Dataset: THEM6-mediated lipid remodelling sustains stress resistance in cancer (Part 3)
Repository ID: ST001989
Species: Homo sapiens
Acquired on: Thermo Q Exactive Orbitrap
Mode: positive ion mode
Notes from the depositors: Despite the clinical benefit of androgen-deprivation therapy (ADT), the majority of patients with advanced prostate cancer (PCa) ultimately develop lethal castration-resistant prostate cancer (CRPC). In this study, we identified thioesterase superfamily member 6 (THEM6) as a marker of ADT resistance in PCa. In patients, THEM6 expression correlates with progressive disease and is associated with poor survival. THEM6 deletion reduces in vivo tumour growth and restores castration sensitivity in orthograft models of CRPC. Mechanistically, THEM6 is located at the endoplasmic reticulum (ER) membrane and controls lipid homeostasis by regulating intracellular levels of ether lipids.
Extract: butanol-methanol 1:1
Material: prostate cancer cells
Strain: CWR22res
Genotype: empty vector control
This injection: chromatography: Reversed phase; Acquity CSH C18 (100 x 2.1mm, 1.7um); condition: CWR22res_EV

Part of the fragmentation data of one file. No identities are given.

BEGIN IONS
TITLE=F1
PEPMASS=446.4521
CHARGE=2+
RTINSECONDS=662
62.6872 16
68.3309 19
79.6220 21
83.2187 18
87.3079 20
90.7781 18
97.2688 18
116.5437 20
119.0348 16
125.6995 17
142.4533 19
268.2999 78
283.8035 23
296.8105 25
297.3104 25
298.7903 22
314.3287 76
314.8307 34
338.3049 103
341.3522 102
374.2619 24
433.0100 19
437.4460 56
437.9411 53
446.4507 999
485.8259 21
577.0688 23
833.2023 24
END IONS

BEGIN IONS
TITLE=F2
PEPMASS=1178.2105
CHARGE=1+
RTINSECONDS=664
184.8014 789
466.8444 905
619.5064 999
780.1468 955
781.4447 990
END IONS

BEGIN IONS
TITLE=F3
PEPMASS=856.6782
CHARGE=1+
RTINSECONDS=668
60.4471 62
79.2080 70
86.7622 74
89.6391 70
91.2915 91
91.2966 62
96.8239 64
184.0727 999
194.3596 73
211.5268 70
663.4261 97
END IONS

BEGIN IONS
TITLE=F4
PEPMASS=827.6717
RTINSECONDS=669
125.1259 11
126.0213 11
161.1041 13
184.0486 16
184.0727 999
185.0762 38
288.0854 12
602.0179 11
632.2347 12
686.6077 22
827.6633 36
END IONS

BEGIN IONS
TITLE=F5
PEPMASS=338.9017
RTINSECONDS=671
79.5490 20
87.8833 21
91.2928 26
111.3783 23
142.9476 999
193.3760 29
236.3853 25
243.6395 23
331.9240 26
END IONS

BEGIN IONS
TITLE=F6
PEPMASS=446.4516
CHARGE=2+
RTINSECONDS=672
66.8644 39
86.6712 62
102.3192 48
134.7799 49
148.4837 48
268.2997 79
272.6241 57
341.3543 117
358.4835 60
437.9382 83
446.4509 999
END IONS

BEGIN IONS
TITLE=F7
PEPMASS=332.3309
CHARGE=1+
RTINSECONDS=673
126.9184 35
149.0591 337
203.1279 49
307.9604 41
332.3300 999
END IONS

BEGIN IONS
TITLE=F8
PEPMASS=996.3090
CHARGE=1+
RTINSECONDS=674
318.2113 235
336.3560 232
355.0683 999
359.0261 366
465.1812 286
608.3986 290
641.4394 302
END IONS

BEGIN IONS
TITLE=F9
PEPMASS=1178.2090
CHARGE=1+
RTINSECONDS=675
122.0162 704
145.1717 653
149.0440 861
160.0301 731
178.7887 661
190.9008 655
327.2720 739
1076.1018 999
END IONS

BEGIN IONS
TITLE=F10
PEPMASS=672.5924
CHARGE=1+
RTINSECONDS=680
172.1502 760
178.7901 999
346.4202 997
598.3225 920
END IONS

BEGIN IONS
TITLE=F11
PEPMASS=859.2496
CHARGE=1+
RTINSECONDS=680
81.0525 835
87.9138 781
331.8894 999
360.7134 929
END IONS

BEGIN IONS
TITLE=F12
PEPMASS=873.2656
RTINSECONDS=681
63.0820 694
272.0767 805
517.3769 999
812.6714 978
END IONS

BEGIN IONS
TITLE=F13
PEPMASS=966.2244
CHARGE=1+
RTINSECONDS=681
149.0446 719
167.0544 999
349.9993 839
395.6931 740
573.0702 843
END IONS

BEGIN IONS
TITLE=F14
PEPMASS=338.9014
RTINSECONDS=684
59.0669 26
142.9477 999
147.1559 30
153.1091 27
234.0489 36
304.3196 31
END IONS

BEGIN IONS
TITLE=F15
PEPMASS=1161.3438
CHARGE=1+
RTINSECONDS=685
182.9680 395
216.9179 352
237.0797 737
355.0684 999
356.0669 463
533.0846 378
606.9779 397
615.6932 404
760.4622 421
765.7970 466
END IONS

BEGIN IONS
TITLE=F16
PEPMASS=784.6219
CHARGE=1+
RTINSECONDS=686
58.0620 121
82.8907 113
182.8894 125
311.2565 239
339.2891 999
367.7933 157
446.3351 289
567.7322 135
749.4479 157
END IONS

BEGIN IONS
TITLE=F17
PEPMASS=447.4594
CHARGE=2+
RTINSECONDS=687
65.3520 39
101.3436 57
148.7139 51
268.2993 88
340.3193 133
341.3515 76
368.7606 49
438.3113 59
438.9531 75
447.4578 999
503.9904 57
579.8145 68
598.9931 64
767.5281 61
784.7533 59
876.1970 62
END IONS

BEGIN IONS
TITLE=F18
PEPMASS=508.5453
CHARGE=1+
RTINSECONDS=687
67.0177 19
84.9254 21
114.1250 23
230.1930 21
491.4432 27
508.5439 999
END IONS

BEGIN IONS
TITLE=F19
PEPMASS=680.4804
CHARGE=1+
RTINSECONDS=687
53.0093 135
414.0624 210
551.3286 375
601.2335 224
607.3951 999
663.4458 696
END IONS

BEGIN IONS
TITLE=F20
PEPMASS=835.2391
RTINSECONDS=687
59.0316 229
205.9241 272
299.0602 653
355.0680 926
356.0688 999
357.0664 707
358.0680 552
419.1626 366
433.2671 279
492.5774 387
END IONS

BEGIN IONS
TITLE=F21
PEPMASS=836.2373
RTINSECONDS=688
86.1154 557
90.8981 532
103.9613 648
173.8984 609
251.7535 665
299.0588 776
301.0604 810
355.0689 845
356.0677 665
357.0656 999
END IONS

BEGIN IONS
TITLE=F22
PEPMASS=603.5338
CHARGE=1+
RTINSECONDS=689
128.0377 79
150.1622 77
331.1978 87
411.2076 94
603.5308 999
END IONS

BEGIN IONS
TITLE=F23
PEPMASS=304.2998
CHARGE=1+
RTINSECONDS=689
72.9960 68
82.8785 60
90.8842 57
94.9617 53
103.0122 68
111.1164 363
144.1829 78
164.9292 129
199.1684 134
282.2859 77
304.2984 999
END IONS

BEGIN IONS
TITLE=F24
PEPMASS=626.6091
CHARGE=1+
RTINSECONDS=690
56.0559 788
59.0371 741
85.0173 808
123.0890 815
439.1399 854
454.6981 999
END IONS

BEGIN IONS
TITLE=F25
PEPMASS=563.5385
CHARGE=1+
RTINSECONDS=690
65.9376 760
83.0854 864
89.1231 522
97.1006 680
125.1694 527
167.8056 621
209.7758 677
209.8038 576
214.0294 705
368.0032 584
371.1623 549
563.5389 999
END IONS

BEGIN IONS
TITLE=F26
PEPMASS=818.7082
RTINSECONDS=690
86.0963 13
104.1062 12
184.0728 999
185.0765 194
186.0775 135
267.7067 10
498.7959 11
504.5510 11
628.8663 13
END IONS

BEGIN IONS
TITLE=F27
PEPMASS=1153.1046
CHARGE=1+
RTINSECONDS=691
83.0850 52
220.9109 51
247.8013 47
313.2721 999
322.7877 55
537.5250 280
563.5398 525
END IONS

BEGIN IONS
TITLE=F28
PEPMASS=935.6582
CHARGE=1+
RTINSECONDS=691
103.0332 145
267.1493 214
654.6111 358
778.6016 999
837.6843 908
END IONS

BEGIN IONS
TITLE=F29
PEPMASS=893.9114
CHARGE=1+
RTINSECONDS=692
161.1651 271
238.0164 314
332.3215 278
341.3509 570
350.7697 284
437.4811 305
474.1213 305
559.9336 337
599.6941 373
607.6083 999
645.6455 346
END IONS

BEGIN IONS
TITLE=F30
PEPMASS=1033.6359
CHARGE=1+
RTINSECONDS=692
136.0214 155
262.2687 188
579.0842 217
778.6003 347
837.6786 999
1021.9565 216
END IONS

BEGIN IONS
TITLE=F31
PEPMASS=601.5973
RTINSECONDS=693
62.9672 513
262.2379 540
314.2748 672
315.2790 797
566.5393 999
END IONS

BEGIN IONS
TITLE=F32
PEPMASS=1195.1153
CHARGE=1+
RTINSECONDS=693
108.9684 253
169.1710 266
257.8236 279
313.2716 999
341.3030 492
391.9805 305
579.5308 580
617.5347 373
785.7154 352
END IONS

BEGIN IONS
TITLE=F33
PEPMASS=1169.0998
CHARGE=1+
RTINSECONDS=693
154.8236 320
196.8684 354
313.2730 989
341.3029 668
399.0694 429
454.3669 389
478.4001 426
517.9901 429
579.5294 999
579.9017 461
703.5670 423
END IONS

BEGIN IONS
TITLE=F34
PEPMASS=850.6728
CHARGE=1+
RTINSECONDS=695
78.0962 52
262.9059 158
264.8327 71
295.7685 59
296.1818 65
532.3473 76
850.6705 999
END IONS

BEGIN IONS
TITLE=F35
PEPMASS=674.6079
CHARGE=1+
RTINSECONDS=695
50.0562 631
52.8993 611
75.9983 685
201.1643 999
265.7492 730
END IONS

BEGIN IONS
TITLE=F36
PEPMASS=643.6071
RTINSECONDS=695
64.9929 491
107.0569 467
217.8021 459
227.7359 630
359.3702 607
608.5664 999
END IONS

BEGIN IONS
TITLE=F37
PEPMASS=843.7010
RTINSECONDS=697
142.8479 37
184.0728 999
185.0763 84
408.8983 38
569.3047 42
571.3828 46
774.8865 45
790.3092 46
840.6484 44
843.7017 76
END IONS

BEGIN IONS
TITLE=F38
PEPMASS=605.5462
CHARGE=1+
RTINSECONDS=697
116.0107 930
290.0589 585
596.8074 701
605.5389 999
END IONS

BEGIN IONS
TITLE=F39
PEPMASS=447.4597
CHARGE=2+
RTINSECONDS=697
68.2563 18
71.0857 20
75.2951 17
77.3868 21
102.8896 20
118.1745 23
127.2237 21
142.7242 22
260.5355 21
268.2989 132
296.8110 51
314.3278 91
340.3191 167
341.3533 89
342.3547 26
438.4520 42
438.9517 43
447.4581 999
554.5920 36
647.8691 27
END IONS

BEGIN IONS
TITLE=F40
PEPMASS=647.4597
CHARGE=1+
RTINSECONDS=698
141.1802 91
222.8769 103
353.1552 92
364.2489 96
647.4591 999
END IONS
